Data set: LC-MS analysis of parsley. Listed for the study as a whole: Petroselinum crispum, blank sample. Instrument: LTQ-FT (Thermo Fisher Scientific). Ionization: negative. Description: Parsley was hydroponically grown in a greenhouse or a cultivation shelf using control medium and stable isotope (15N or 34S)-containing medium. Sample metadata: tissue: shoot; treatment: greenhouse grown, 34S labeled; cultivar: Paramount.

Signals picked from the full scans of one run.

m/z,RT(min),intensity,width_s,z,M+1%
531.209,49.72,2.3e4,21,-,-
581.152,49.72,2.3e4,14,-,-
647.237,49.72,1.8e4,16,-,-
736.716,49.72,1.7e4,16,-,-
723.384,49.76,4.8e4,14,1,27
821.215,49.76,2.5e4,16,-,-
577.215,49.79,4.0e4,21,1,31
1372.303,49.79,3.7e4,8,2,95
931.252,49.79,2.8e4,14,1,42
533.225,49.79,2.7e4,19,1,47
765.356,49.79,1.9e4,17,1,46
1387.805,49.79,1.7e4,10,2,158
1032.222,49.81,4.2e4,15,2,114
1415.806,49.81,3.4e4,10,1,59
1357.299,49.81,3.1e4,8,1,102
1357.802,49.81,2.5e4,10,2,128
480.447,49.81,2.2e4,21,-,-
1047.229,49.81,1.8e4,10,1,71
637.178,49.85,7.9e4,15,-,-
1400.299,49.85,5.1e4,13,2,104
1017.218,49.85,3.6e4,36,2,92
650.016,49.85,3.5e4,25,-,-
591.173,49.85,2.7e4,15,1,33
552.514,49.85,2.4e4,21,-,-
147.032,49.85,1.8e4,8,-,-
1075.223,49.89,7.8e4,16,2,97
675.268,49.89,4.2e4,15,1,37
581.594,49.89,4.0e4,21,-,-
526.205,49.89,3.9e4,17,-,-
613.904,49.89,3.1e4,19,-,-
661.272,49.89,2.9e4,16,1,33
1381.233,49.89,2.0e4,14,-,-
442.012,49.89,1.8e4,21,-,-
757.123,49.89,1.7e4,27,1,48
735.121,49.93,5.2e4,40,1,74
1443.297,49.93,4.7e4,14,2,115
731.094,49.93,4.4e4,21,1,33
735.158,49.93,4.1e4,20,-,-
1385.795,49.93,3.6e4,19,1,60
735.109,49.93,2.6e4,22,1,48
